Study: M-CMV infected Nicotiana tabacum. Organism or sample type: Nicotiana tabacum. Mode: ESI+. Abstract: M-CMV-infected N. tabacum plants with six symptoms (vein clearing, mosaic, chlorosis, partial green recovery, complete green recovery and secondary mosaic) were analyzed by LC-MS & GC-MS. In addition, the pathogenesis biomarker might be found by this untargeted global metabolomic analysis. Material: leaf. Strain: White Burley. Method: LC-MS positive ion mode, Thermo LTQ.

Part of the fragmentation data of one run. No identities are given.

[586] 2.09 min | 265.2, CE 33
strong (>30%): 176.9 248.2
medium (5-30%): 89.0 113.9 115.1 152.0 178.0 206.1 249.1
weak (<5%): 207.1

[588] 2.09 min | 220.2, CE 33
strong (>30%): 89.9 202.1
medium (5-30%): 184.1
weak (<5%): 116.0 174.1 203.2

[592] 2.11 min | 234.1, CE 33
strong (>30%): 216.2
weak (<5%): 217.1

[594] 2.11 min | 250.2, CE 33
strong (>30%): 83.9
weak (<5%): 136.0

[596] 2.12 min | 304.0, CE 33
strong (>30%): 287.1
medium (5-30%): 199.1 285.4 286.3
weak (<5%): 271.1

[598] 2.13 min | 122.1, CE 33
strong (>30%): 105.0 121.9

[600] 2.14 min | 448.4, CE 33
strong (>30%): 259.3 284.2 301.2 319.3 406.3 430.3
medium (5-30%): 260.2 277.2 285.2 302.2 388.3 402.4 407.4 413.2 431.3
weak (<5%): 303.2 320.2 432.3

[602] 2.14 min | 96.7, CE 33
strong (>30%): 95.9 97.0

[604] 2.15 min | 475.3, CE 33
strong (>30%): 242.2 260.2 344.2
medium (5-30%): 216.1 243.1 422.2 456.8 457.5 458.4
weak (<5%): 197.1

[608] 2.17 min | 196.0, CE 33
strong (>30%): 163.8
medium (5-30%): 177.2 178.0
weak (<5%): 181.6

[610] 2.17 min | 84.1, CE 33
strong (>30%): 83.9
weak (<5%): 83.2

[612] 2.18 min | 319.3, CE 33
strong (>30%): 277.1 284.2 302.2
medium (5-30%): 278.2 285.2 301.3 303.2
